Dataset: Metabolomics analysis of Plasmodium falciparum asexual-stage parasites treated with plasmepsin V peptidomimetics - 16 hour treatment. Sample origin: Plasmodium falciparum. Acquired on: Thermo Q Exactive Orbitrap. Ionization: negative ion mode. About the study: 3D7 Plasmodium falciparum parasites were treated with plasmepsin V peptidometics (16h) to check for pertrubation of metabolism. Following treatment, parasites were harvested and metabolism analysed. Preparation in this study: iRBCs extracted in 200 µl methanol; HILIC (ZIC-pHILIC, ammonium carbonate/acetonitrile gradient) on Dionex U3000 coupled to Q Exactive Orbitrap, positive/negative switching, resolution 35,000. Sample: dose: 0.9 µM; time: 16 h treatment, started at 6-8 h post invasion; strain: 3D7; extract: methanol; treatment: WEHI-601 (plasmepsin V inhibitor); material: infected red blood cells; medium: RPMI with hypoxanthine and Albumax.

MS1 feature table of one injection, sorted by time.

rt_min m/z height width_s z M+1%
14.93 447.809 5.4e4 10 - -
14.95 545.767 7.1e4 11 - -
14.95 607.768 4.7e4 11 - -
14.96 269.942 2.4e5 12 - -
14.96 171.984 1.3e5 14 - -
14.96 231.987 1.3e5 13 - -
14.96 227.951 9.8e4 12 - -
14.96 409.853 6.4e4 7 - -
14.96 160.974 5.7e4 5 - -
14.98 208.962 1.7e5 13 - -
14.98 309.896 1.0e5 14 - -
14.98 363.864 9.3e4 12 - -
14.98 134.035 8.1e4 11 - -
14.99 407.854 1.8e5 13 - -
14.99 114.936 7.5e4 25 - -
14.99 645.725 5.4e4 12 - -
14.99 132.015 5.3e4 12 - -
14.99 583.723 4.6e4 12 - -
15.01 334.033 2.2e5 13 1 16
15.01 116.956 2.1e5 6 - -
15.01 290.043 8.7e4 13 - -
15.01 745.680 6.2e4 12 - -
15.03 255.072 1.8e5 14 - -
15.04 116.951 9.7e4 14 - -
15.04 211.001 6.9e4 10 - -
15.04 371.989 6.9e4 12 - -
15.09 116.974 1.1e5 4 - -
15.09 116.943 1.0e5 3 - -
15.09 116.968 6.4e4 33 - -
15.11 132.050 2.7e5 16 1 16
15.11 406.871 1.6e5 12 - -
15.11 243.099 9.6e4 15 - -
15.11 226.967 6.3e4 12 - -
15.11 301.056 6.2e4 13 - -
15.11 544.782 5.9e4 11 - -
15.11 170.006 4.7e4 13 - -
15.12 444.826 1.1e5 12 - -
15.12 308.913 8.7e4 13 - -
15.12 210.029 8.4e4 12 - -
15.12 200.942 7.7e4 30 - -
15.12 468.871 5.3e4 11 - -
15.12 582.740 4.6e4 6 - -
15.14 114.020 1.6e5 16 - -
15.14 116.951 1.3e5 14 - -
15.15 368.915 1.1e5 12 - -
15.15 506.827 9.5e4 13 - -
15.15 583.383 9.5e4 13 1 39
15.15 116.945 9.5e4 11 - -
15.15 362.881 8.7e4 12 - -
15.15 97.984 7.8e4 27 - -
15.15 247.984 5.9e4 12 - -
15.15 606.783 5.3e4 13 - -
15.15 270.957 5.2e4 8 - -
15.15 149.046 5.0e4 12 - -
15.17 171.000 8.6e4 12 - -
15.17 302.534 8.4e4 12 - -
15.17 381.988 5.4e4 14 - -
15.17 408.869 5.3e4 12 - -
15.17 806.696 4.6e4 10 - -
15.17 298.069 4.5e4 10 - -
15.19 506.729 9.2e4 13 - -
15.20 124.007 2.7e5 15 - -
15.22 757.621 4.6e4 6 - -
15.23 116.952 1.3e5 13 - -
15.23 644.031 8.1e4 13 - -
15.25 463.978 2.9e5 19 1 14
15.25 252.004 5.3e4 12 - -
15.25 563.935 4.8e4 12 - -
15.27 160.960 1.0e5 18 - -
15.27 420.800 5.7e4 34 - -
15.27 336.950 5.7e4 6 - -
15.27 321.131 5.4e4 6 - -
15.27 343.125 4.6e4 7 - -
15.28 298.994 2.8e5 13 - -
15.28 346.056 1.0e5 18 - -
15.30 296.978 1.9e5 13 - -
15.30 116.968 1.6e5 58 - -
15.30 160.964 1.1e5 62 - -
15.30 258.038 8.7e4 14 - -
15.30 678.641 6.3e4 17 - -
15.30 414.767 4.7e4 4 - -
15.30 398.951 4.6e4 6 - -
15.30 460.818 4.5e4 21 - -
15.31 214.049 2.8e5 13 - -
15.31 714.598 1.3e5 49 - -
15.31 116.953 1.2e5 12 - -
15.31 396.935 1.1e5 10 - -
15.31 776.599 1.0e5 47 - -
15.31 384.996 8.5e4 12 - -
15.31 487.751 8.1e4 29 - -
15.31 236.886 7.9e4 11 - -
15.33 486.752 1.0e5 7 - -
15.33 266.010 8.4e4 8 - -
15.33 501.934 8.0e4 13 - -
15.33 914.510 5.7e4 7 - -
15.33 222.885 5.0e4 11 - -
15.35 177.931 2.5e5 44 - -
15.35 676.643 2.3e5 54 - -
15.35 612.643 2.3e5 57 - -
15.35 675.644 1.3e5 33 - -
15.35 524.708 1.2e5 23 - -
15.35 116.943 1.2e5 3 - -
15.35 113.024 8.4e4 11 - -
15.35 160.922 8.3e4 5 - -
15.35 713.601 6.2e4 11 - -
15.35 790.510 6.0e4 10 - -
15.35 236.901 5.6e4 5 - -
15.35 507.727 5.5e4 4 - -
15.35 912.513 5.5e4 11 - -
15.35 140.979 4.5e4 4 - -
15.36 652.597 1.2e5 47 - -
15.36 556.708 1.2e5 41 - -
15.36 605.686 1.0e5 5 - -
15.36 656.665 1.0e5 12 - -
15.36 594.664 7.3e4 15 - -
15.36 526.706 5.5e4 21 - -
15.38 116.946 1.2e5 15 - -
15.38 160.927 7.6e4 18 - -
15.38 456.751 5.7e4 18 - -
15.39 244.903 1.9e5 13 - -
15.39 344.859 1.2e5 15 - -
15.41 625.665 9.5e4 24 - -
15.41 586.709 7.9e4 26 - -
15.41 116.971 7.8e4 21 - -
15.41 526.361 7.3e4 11 - -
15.41 160.968 6.2e4 10 - -
15.41 686.667 5.4e4 11 - -
15.41 444.816 5.1e4 10 - -
15.41 227.008 5.0e4 10 - -
15.41 310.839 4.8e4 9 - -
15.43 813.555 5.1e4 9 - -
15.43 190.892 4.9e4 16 - -
15.43 990.424 4.8e4 20 - -
15.43 382.815 4.7e4 6 - -
15.44 171.041 8.8e4 15 - -
15.44 694.622 6.9e4 10 - -
15.44 657.663 6.8e4 8 - -
15.44 806.600 4.6e4 14 - -
15.44 662.621 4.5e4 5 - -
15.46 307.114 1.5e5 14 - -
15.46 774.601 1.3e5 49 - -
15.47 614.642 1.5e5 53 - -
15.47 358.800 8.6e4 60 - -
15.47 890.468 8.0e4 11 - -
15.47 640.684 6.0e4 7 - -
15.49 98.949 1.8e5 49 - -
15.49 116.974 1.7e5 5 - -
15.49 160.972 1.2e5 4 - -
15.49 440.771 1.2e5 44 - -
15.49 160.935 1.1e5 40 - -
15.49 852.512 9.2e4 37 - -
15.49 557.707 6.4e4 10 - -
15.51 638.686 2.5e5 52 - -
15.51 876.556 8.2e4 13 - -
15.51 888.469 7.8e4 36 - -
15.51 394.782 7.1e4 11 - -
15.51 267.039 6.7e4 12 - -
15.51 239.968 6.6e4 13 - -
15.51 507.728 5.5e4 10 - -
15.51 616.639 5.4e4 11 - -
15.51 928.421 5.0e4 15 - -
15.52 117.019 2.5e5 15 - -
15.52 261.909 1.0e5 42 - -
15.52 555.709 9.0e4 37 - -
15.52 239.863 7.1e4 23 - -
15.52 716.597 5.7e4 6 - -
15.52 478.726 5.6e4 12 - -
15.52 217.919 5.3e4 16 - -
15.52 402.815 4.9e4 23 - -
15.52 518.751 4.6e4 15 - -
15.54 505.730 1.2e5 44 - -
15.54 812.557 1.1e5 48 - -
15.54 212.044 1.1e5 14 - -
15.54 506.729 9.2e4 27 - -
15.54 155.919 8.2e4 52 - -
15.54 737.644 7.5e4 22 - -
15.54 706.644 7.4e4 11 - -
15.54 936.557 6.4e4 5 1 36
15.54 857.576 5.0e4 13 - -
15.54 185.112 4.6e4 27 - -
15.55 637.689 1.2e5 35 - -
15.55 725.622 8.4e4 18 - -
15.55 184.986 8.4e4 10 - -
15.55 334.126 7.3e4 13 - -
15.55 645.641 4.5e4 19 - -
15.57 242.895 2.0e5 60 - -
15.57 162.954 1.8e5 94 - -
15.57 606.686 1.2e5 36 - -
15.57 381.858 4.6e4 11 - -
15.59 140.012 2.6e5 16 - -
15.59 131.083 1.2e5 16 - -
15.59 437.777 1.2e5 46 - -
15.59 587.708 1.1e5 9 - -
15.59 116.977 8.0e4 6 - -
15.59 276.066 7.1e4 12 - -
15.59 160.977 6.3e4 8 - -
15.59 898.602 6.0e4 13 - -
15.59 787.624 5.9e4 5 - -
15.59 296.824 5.6e4 22 - -
15.59 345.153 4.8e4 9 - -
